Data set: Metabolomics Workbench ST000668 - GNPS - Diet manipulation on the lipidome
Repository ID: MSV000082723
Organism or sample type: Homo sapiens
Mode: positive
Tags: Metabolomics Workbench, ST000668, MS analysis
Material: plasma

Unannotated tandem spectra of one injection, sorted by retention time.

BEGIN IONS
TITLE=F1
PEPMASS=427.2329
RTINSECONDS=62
272.2579 100
313.1190 78
427.2340 42
59.0625 42
386.2090 34
369.1794 33
173.0953 30
215.1423 27
373.1750 16
201.1269 15
219.1024 13
145.1000 12
219.1367 12
173.1308 9
159.0804 8
133.0636 8
254.2464 5
386.3010 5
END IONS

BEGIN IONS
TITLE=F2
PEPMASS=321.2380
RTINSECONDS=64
230.2479 100
149.0215 55
321.2409 50
205.0823 20
186.9998 15
299.2535 11
215.1407 7
313.3278 7
159.0857 5
215.1614 4
END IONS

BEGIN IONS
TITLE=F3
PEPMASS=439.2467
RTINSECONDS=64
263.1257 100
397.2008 93
321.2372 54
414.2381 38
372.3063 37
230.2466 36
135.0788 33
119.0839 26
414.2686 26
133.0635 19
247.1350 15
159.1186 11
207.1023 11
261.1103 9
149.0258 8
299.2592 8
135.0994 7
337.1793 7
END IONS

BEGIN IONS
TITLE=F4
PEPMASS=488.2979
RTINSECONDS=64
468.3066 100
184.0725 44
397.1997 15
263.1270 9
372.3094 8
450.2934 7
321.2392 6
414.2376 6
488.2998 6
285.2428 3
124.9989 3
119.0830 3
230.2437 3
END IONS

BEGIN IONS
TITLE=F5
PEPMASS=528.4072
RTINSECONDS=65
518.3231 100
468.3066 60
184.0722 54
528.4086 10
397.1972 10
500.3105 7
450.2964 5
263.1259 5
414.2394 4
415.2124 4
133.0852 3
321.2385 3
371.2250 3
511.3840 3
372.3051 3
488.3452 3
124.9996 2
END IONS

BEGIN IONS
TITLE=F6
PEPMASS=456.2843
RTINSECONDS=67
149.0221 100
456.2844 42
279.0924 18
279.1562 15
156.1372 15
209.0797 12
191.0698 10
59.0621 8
219.0565 6
205.0840 6
88.1128 5
195.0163 4
167.0329 3
237.0651 3
223.0959 2
195.0515 2
END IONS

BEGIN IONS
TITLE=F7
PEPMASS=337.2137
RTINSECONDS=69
274.2738 100
301.1385 19
318.2968 12
256.2610 9
59.0618 8
283.2628 4
198.9875 3
284.2167 3
301.2632 2
END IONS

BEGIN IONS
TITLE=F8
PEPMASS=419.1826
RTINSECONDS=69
274.2722 100
419.1801 48
301.1399 24
327.0761 24
318.3033 14
256.2639 8
337.2016 5
133.0634 3
301.1667 3
337.2730 3
344.2242 3
152.0593 2
188.9831 2
END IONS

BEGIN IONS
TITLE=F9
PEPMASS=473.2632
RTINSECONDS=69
274.2737 100
397.1997 91
419.1811 77
59.0618 73
473.2597 48
263.1270 47
442.2555 27
301.1410 26
327.0744 13
318.2953 12
199.1103 12
135.0808 11
207.0988 9
133.0635 9
217.1166 5
159.1132 5
344.3166 4
419.2100 4
END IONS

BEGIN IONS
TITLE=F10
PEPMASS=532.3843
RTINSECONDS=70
494.3221 100
184.0725 53
532.3843 18
397.1999 15
419.1806 13
274.2719 12
476.3156 10
484.3807 8
473.2604 8
442.2571 7
467.3626 5
327.0779 4
263.1261 4
301.1374 3
124.9996 3
484.3082 3
449.3582 3
515.3489 3
END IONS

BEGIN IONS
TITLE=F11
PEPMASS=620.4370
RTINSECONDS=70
494.3210 100
532.3804 33
184.0726 30
616.1768 28
620.4346 17
397.2004 17
419.1786 16
473.2597 13
274.2704 12
476.3105 11
515.3545 10
616.4619 10
532.2636 9
442.2549 7
484.3761 6
263.1292 5
603.4238 5
467.3781 5
END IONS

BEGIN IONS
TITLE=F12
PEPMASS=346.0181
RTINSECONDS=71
272.2576 100
149.0216 50
346.0215 17
324.2201 15
279.1550 10
254.2477 6
302.0283 5
END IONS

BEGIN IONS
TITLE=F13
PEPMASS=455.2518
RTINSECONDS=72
59.0624 100
272.2573 71
435.1544 52
346.0184 24
423.3295 19
149.0242 18
440.3581 15
283.1736 13
455.2524 11
440.3474 11
440.3678 9
391.2746 8
324.2144 8
209.0852 7
279.1531 6
251.2171 5
177.1117 4
167.0340 4
END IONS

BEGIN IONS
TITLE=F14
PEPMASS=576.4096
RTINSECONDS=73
568.3376 100
184.0720 34
544.3378 29
520.3380 26
576.4088 10
550.3264 8
435.1554 3
559.3849 2
END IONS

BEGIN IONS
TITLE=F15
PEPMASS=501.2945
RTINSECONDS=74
59.0624 100
468.3061 77
501.2934 67
184.0725 40
399.2485 33
444.3263 21
427.3027 19
383.3249 16
399.2030 15
468.3871 11
315.1766 10
450.2933 7
419.1793 7
264.1317 7
299.1562 6
383.3482 5
383.2089 5
456.2800 5
END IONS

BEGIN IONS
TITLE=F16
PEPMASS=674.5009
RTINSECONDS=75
542.3193 100
483.2480 35
518.3196 18
542.4229 14
501.2947 13
674.5016 13
468.3085 8
337.2737 8
146.9802 7
525.1736 6
371.2262 6
184.0718 4
359.2534 3
133.0854 3
399.2491 3
503.3093 2
END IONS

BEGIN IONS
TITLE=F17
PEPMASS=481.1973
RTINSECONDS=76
465.2249 100
149.0215 50
405.1633 48
481.1974 32
133.0651 15
279.1600 15
279.0938 14
209.0801 13
279.1157 13
249.1136 11
425.3351 9
195.0181 8
309.1408 8
425.2492 8
219.0554 7
279.1801 7
237.0638 4
216.9746 3
END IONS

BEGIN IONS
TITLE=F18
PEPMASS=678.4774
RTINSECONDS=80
558.2936 100
678.4749 41
590.3190 29
590.4222 23
499.2202 17
531.2445 13
494.3190 8
573.3975 5
661.4570 4
133.0863 4
618.3020 4
291.2334 4
618.1909 3
478.3224 3
516.3347 3
516.2993 3
247.2080 2
END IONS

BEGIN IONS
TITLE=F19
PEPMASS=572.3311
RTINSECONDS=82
544.3375 100
184.0727 31
526.3267 10
572.3344 5
END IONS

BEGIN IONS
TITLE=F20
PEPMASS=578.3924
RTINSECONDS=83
520.3377 100
544.3370 38
184.0724 18
578.3898 10
572.3317 6
502.3263 5
526.3270 4
451.1626 3
END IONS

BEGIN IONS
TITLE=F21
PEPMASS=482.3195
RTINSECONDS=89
478.3082 100
337.2734 38
482.3192 18
460.2747 13
464.3258 6
184.0725 6
133.0941 3
306.2842 2
263.2306 2
END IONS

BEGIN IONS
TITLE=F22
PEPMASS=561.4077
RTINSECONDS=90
518.3210 100
558.2944 63
496.3356 58
561.4062 52
459.2476 32
508.3394 17
499.2184 14
313.2728 13
184.0719 11
478.3290 10
558.4478 6
146.9811 5
523.4318 5
372.2301 3
478.2873 2
473.2010 2
373.2238 2
END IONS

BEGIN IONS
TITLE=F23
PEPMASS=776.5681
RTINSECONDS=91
688.5178 100
776.5689 40
644.4923 17
503.3038 17
591.3558 5
133.0845 3
459.2772 3
177.1107 3
END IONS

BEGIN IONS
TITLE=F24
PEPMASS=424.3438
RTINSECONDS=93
133.0644 100
189.1249 85
424.3443 58
239.1588 17
133.0873 15
239.1402 7
57.0701 5
71.0859 4
END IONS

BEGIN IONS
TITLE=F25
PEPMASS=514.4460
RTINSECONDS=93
512.4132 100
327.2003 59
133.0842 16
502.3689 16
177.1113 12
424.3367 10
424.3567 9
189.1279 9
495.3934 8
485.3444 8
502.2903 5
221.1389 5
443.2737 4
407.3337 4
327.2249 4
283.1732 3
195.1210 3
502.3295 3
END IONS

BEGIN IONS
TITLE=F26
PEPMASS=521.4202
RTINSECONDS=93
512.4128 100
184.0722 62
327.2003 62
502.3593 22
503.3309 20
185.0765 16
514.4329 14
424.3418 12
495.3877 12
104.1064 9
502.2906 9
485.3347 7
189.1257 6
177.1125 6
502.3072 6
283.1746 4
407.3306 4
359.2000 4
END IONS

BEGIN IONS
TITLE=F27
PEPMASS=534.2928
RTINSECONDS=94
521.3404 100
534.2917 35
512.4156 27
184.0720 16
327.2013 11
503.3326 8
475.2188 6
528.2992 6
485.3462 5
387.2930 4
514.4277 4
495.3981 4
185.0757 3
502.3673 3
424.3486 3
475.2428 3
338.2784 3
249.1071 2
END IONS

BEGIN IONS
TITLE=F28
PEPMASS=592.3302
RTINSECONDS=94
556.4381 100
570.3491 33
371.2267 33
592.3273 13
521.3392 11
539.4136 9
184.0731 9
521.4227 7
570.4492 6
534.2963 6
177.1123 4
512.4114 4
119.0848 4
552.3384 3
503.4067 3
END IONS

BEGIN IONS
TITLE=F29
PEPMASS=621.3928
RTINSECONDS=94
556.4385 100
621.3933 56
570.3514 28
371.2254 26
592.3318 20
521.3364 10
521.4173 9
539.4102 8
534.2892 7
184.0715 5
533.2657 4
512.4133 3
327.2036 3
552.3443 3
570.4539 2
547.2775 2
413.1906 2
503.4128 2
END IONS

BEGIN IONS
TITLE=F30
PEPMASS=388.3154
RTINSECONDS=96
59.0620 100
388.3147 37
352.2473 18
194.1128 12
352.2259 4
133.0893 4
330.3313 3
329.2062 3
59.0902 3
180.0993 2
210.1081 2
129.0579 2
335.2734 2
236.1562 2
306.2378 2
END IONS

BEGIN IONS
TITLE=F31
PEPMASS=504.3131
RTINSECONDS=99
497.3427 100
184.0726 27
479.3309 11
185.0759 8
504.3113 6
314.2756 2
END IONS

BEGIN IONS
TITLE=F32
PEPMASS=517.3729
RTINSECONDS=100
517.3696 100
497.3399 74
504.3070 11
479.3317 8
363.2881 6
184.0726 4
504.3481 4
459.2466 2
185.0769 2
445.2675 2
END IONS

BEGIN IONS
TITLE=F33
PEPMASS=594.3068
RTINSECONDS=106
522.3540 100
184.0727 28
594.3060 10
504.3422 8
END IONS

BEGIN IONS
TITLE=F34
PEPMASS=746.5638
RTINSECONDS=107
746.5610 100
702.5347 39
547.3309 13
503.3043 6
133.0853 4
177.1114 2
729.5327 1
522.3542 1
221.1365 1
END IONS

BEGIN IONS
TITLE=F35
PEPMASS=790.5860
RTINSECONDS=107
790.5869 100
746.5603 57
591.3563 11
547.3307 8
702.5320 5
133.0851 3
177.1107 3
773.5611 1
END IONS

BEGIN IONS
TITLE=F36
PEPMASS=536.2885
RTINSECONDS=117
532.3353 100
435.1680 48
473.2624 38
229.0017 16
491.2291 11
536.2876 8
327.2884 6
183.0417 5
165.0310 3
379.1063 3
376.3190 2
END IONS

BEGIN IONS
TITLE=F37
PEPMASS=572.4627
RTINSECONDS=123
510.3540 100
184.0723 54
572.4617 28
492.3428 16
373.2313 5
327.2888 4
372.2288 4
124.9997 3
133.0850 3
END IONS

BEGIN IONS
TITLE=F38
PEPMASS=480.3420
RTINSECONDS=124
443.3343 100
239.1486 72
438.3799 47
480.3418 33
421.3517 21
410.3733 5
133.0853 5
184.0738 4
177.1102 4
195.1222 3
339.2855 3
223.0620 3
299.0651 3
371.1143 2
438.2949 2
125.0003 2
297.0838 2
END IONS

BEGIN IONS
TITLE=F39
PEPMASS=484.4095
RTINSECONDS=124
482.4042 100
283.1749 74
465.3766 16
484.4102 14
482.3595 11
133.0855 10
177.1111 9
443.3333 8
284.1800 5
285.1816 5
480.3395 4
438.3764 4
239.1478 4
195.1218 3
421.3543 2
END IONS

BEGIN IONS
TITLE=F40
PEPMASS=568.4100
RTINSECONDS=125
526.4302 100
327.2011 49
510.3539 19
512.3604 15
509.4051 10
133.0858 6
184.0724 5
177.1123 5
489.2164 4
433.1546 4
377.0906 3
509.1822 3
487.3598 3
283.1774 2
221.1397 2
END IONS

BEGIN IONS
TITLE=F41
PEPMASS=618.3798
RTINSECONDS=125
589.3257 100
618.3762 49
576.3289 47
531.2708 37
88.1129 23
570.4532 8
263.1261 4
397.2017 4
526.4284 3
411.1797 2
371.2285 2
END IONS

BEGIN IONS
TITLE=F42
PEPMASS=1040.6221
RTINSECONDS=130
510.3548 100
1040.6195 16
619.3796 14
531.2715 8
619.4828 2
END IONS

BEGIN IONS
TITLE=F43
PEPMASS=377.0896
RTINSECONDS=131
352.3210 100
335.2951 75
377.0923 38
321.0314 13
147.0199 12
195.1207 9
317.2836 7
317.1783 5
292.9814 5
133.0862 4
352.2359 4
175.0132 4
161.1321 4
165.0313 4
299.2628 3
274.9707 3
195.1707 3
225.1798 3
END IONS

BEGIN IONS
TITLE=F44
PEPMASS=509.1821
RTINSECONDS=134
399.3069 100
195.1215 21
377.3234 16
394.3521 9
374.3009 4
509.1837 2
END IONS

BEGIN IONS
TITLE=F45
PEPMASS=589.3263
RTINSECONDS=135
589.3252 100
576.3289 30
531.2712 21
59.0628 17
553.2531 7
397.1986 3
263.1273 2
119.0851 1
411.1784 1
307.1158 1
END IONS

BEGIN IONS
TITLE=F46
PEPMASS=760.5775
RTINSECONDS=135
589.3251 100
760.5762 37
576.3289 11
531.2702 8
589.4297 7
547.3293 5
553.2521 3
END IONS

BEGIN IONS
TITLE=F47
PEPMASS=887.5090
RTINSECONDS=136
589.3259 100
760.5761 86
399.3078 57
547.3322 12
576.3301 10
531.2740 7
589.4280 5
887.5209 2
553.2551 2
END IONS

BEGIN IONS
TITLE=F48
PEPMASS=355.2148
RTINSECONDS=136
301.2099 100
331.2169 47
313.2021 33
313.2138 18
151.0996 10
295.1965 8
333.2817 6
133.0928 5
84.0920 4
57.0705 3
56.9651 3
59.0660 2
END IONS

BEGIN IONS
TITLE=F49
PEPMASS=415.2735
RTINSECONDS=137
355.2808 100
331.2145 50
313.2037 45
301.2084 22
373.2607 13
355.2515 11
415.2764 7
373.2289 7
295.1983 6
301.2984 4
355.2177 3
119.0858 3
333.2083 3
END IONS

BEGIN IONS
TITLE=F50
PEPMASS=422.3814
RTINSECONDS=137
355.2821 100
331.2147 86
313.2026 55
301.2127 29
373.2580 21
415.2768 17
355.2485 15
422.3793 14
355.2170 11
373.2304 10
415.3096 10
195.1201 7
355.0994 5
198.9889 4
327.2130 3
133.0810 3
295.1806 2
END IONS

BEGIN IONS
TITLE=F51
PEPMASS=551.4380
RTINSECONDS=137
531.2704 100
377.0881 93
489.2137 86
433.1518 52
321.0270 36
119.0845 26
355.2802 20
506.2455 14
534.2842 14
133.0624 13
331.2126 10
313.2025 9
397.2016 9
307.1174 8
263.1221 7
531.3519 7
373.2639 7
120.0891 7
END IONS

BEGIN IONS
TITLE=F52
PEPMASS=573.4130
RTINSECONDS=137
489.2162 100
531.2714 92
377.0885 80
321.0267 33
433.1514 29
355.2777 23
534.2793 22
506.2372 18
331.2129 18
313.2052 11
551.4163 10
551.4454 9
573.4207 8
437.1457 8
472.2892 7
551.3049 7
373.2555 7
411.1765 7
END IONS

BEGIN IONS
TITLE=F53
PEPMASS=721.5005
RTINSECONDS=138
672.5229 100
716.5497 78
628.5003 32
459.2775 22
633.4473 17
503.3017 12
415.2533 8
721.5041 6
177.1119 5
672.4128 4
699.5265 3
656.4225 3
573.4162 3
655.5046 2
133.0853 2
591.4368 2
END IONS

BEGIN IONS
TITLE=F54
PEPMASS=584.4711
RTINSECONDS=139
584.4728 100
524.3692 32
371.2269 31
546.3505 20
184.0724 13
133.0848 12
487.2772 6
177.1112 5
567.4498 3
89.0598 3
341.3039 2
383.1967 2
506.3579 2
327.2027 1
221.1364 1
283.1734 1
146.9806 1
582.6052 1
END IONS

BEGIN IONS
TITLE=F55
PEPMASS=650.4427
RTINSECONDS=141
617.4728 100
650.4360 32
184.0720 13
640.5493 12
577.4809 8
640.4627 5
595.4908 5
559.4692 4
584.4733 4
END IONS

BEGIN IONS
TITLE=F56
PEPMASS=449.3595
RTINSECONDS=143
378.3567 100
449.3604 59
378.2677 47
151.0978 14
59.0628 13
431.3511 11
378.3055 9
396.2096 9
378.2219 9
347.2189 7
396.2415 6
377.1801 5
333.2797 4
379.2497 4
375.0687 4
413.3316 4
195.1226 4
397.2415 4
END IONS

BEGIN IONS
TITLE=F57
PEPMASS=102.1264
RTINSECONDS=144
60.0461 100
102.1282 29
60.0829 26
END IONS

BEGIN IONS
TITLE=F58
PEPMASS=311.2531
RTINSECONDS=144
311.2534 100
276.1951 18
175.1085 11
220.1377 8
121.0995 5
58.0661 1
END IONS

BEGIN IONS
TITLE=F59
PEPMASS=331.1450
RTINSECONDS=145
311.2550 100
220.1235 48
235.1472 44
331.1450 34
225.0701 11
205.1023 11
149.0242 9
311.1442 8
150.0247 8
289.2549 7
268.2599 7
234.1387 7
147.0765 6
237.1581 6
236.1204 5
311.2889 5
314.1501 5
92.0568 4
END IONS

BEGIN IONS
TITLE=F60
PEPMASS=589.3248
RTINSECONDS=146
540.4455 100
327.2004 37
589.3253 17
523.4202 8
59.0625 5
177.1115 3
133.0859 2
END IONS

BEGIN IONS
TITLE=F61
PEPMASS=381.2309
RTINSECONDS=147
339.2192 100
327.2262 35
321.2119 12
357.2279 12
305.2479 9
327.0846 7
327.3426 5
145.1013 3
340.2344 2
END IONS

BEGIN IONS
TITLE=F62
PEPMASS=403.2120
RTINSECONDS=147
339.2188 100
381.2633 35
327.2256 28
321.2089 16
357.2306 16
403.2122 12
327.0747 8
327.3419 5
305.2548 5
381.3072 4
381.2328 3
327.2530 3
399.2791 3
379.2534 3
340.2305 2
381.3354 2
END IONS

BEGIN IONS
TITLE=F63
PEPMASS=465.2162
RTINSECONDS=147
339.2199 100
381.2691 71
327.2249 37
331.1429 33
235.1470 31
357.2310 19
403.2069 17
361.1977 14
220.1237 11
321.2055 11
403.3425 11
399.2710 10
223.1480 8
463.2628 8
327.0790 8
237.1598 8
441.2834 7
381.1664 7
END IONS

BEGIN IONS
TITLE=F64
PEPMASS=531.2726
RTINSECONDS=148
119.0854 100
531.2729 69
381.2693 62
339.2181 42
235.1469 41
331.1475 25
403.2091 22
327.2255 21
472.3074 21
220.1240 20
133.0645 15
321.2073 15
399.2843 11
441.3283 11
463.2670 9
327.0732 8
237.1622 8
263.1252 7
END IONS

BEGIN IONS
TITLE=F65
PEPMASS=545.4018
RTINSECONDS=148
545.4020 100
531.3794 15
531.2729 13
381.2666 9
235.1467 5
339.2178 5
472.3055 5
331.1447 4
403.2106 3
397.2022 2
327.2257 2
441.3275 2
487.2741 2
361.2015 2
220.1237 2
321.2108 2
399.2752 2
133.0641 1
END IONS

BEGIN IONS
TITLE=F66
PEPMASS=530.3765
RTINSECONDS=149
524.3704 100
184.0732 58
506.3592 15
530.3777 7
341.3038 4
124.9997 3
471.3042 2
END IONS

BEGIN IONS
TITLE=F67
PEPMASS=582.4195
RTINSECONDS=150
546.3518 100
487.2782 53
524.3696 38
562.3257 22
341.3055 5
184.0732 5
503.2542 5
582.4255 4
506.3580 4
562.3721 2
END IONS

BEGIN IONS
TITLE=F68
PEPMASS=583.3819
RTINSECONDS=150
219.1742 100
583.3851 44
546.3519 31
524.3688 20
487.2782 14
562.3253 7
525.3734 5
184.0733 2
END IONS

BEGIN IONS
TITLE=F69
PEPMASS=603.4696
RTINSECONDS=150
219.1734 100
584.4716 55
220.1771 44
583.3828 43
584.3871 40
371.2274 20
546.3480 18
524.3713 10
525.3784 8
487.2797 7
339.2215 5
603.4611 4
567.4493 4
562.3226 4
177.1104 3
203.1410 3
133.0863 3
283.1698 2
END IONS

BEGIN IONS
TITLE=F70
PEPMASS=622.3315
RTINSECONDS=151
219.1738 100
584.4720 98
584.3836 68
583.3828 62
220.1781 45
622.3395 33
546.3513 25
339.2218 24
371.2265 23
603.4607 21
562.3209 17
524.3729 16
487.2789 14
582.5913 8
567.4413 7
525.3655 6
184.0715 6
603.3291 6
END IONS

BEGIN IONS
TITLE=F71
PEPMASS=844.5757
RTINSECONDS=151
637.3045 100
581.2421 52
654.3312 15
525.1779 14
844.5737 6
584.4739 3
393.0874 3
469.1166 3
337.0242 3
584.3900 2
END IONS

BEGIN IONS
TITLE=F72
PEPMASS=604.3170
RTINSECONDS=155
604.3120 100
435.3435 31
239.1502 13
546.3629 12
339.2123 9
435.3770 6
435.2875 5
59.0622 4
340.2135 4
435.1785 3
487.2707 3
119.0810 2
111.0716 2
177.1089 2
293.2094 2
587.2830 1
END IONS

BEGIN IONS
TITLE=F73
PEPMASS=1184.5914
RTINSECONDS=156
659.2850 100
531.2726 87
1184.5955 30
548.2980 12
397.2002 4
637.3014 3
411.1777 2
119.0855 2
END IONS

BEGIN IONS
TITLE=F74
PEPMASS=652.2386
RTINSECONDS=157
635.2892 100
184.0696 46
339.2165 33
637.3058 19
186.0812 18
579.2189 18
340.2221 11
351.2493 8
637.3450 8
END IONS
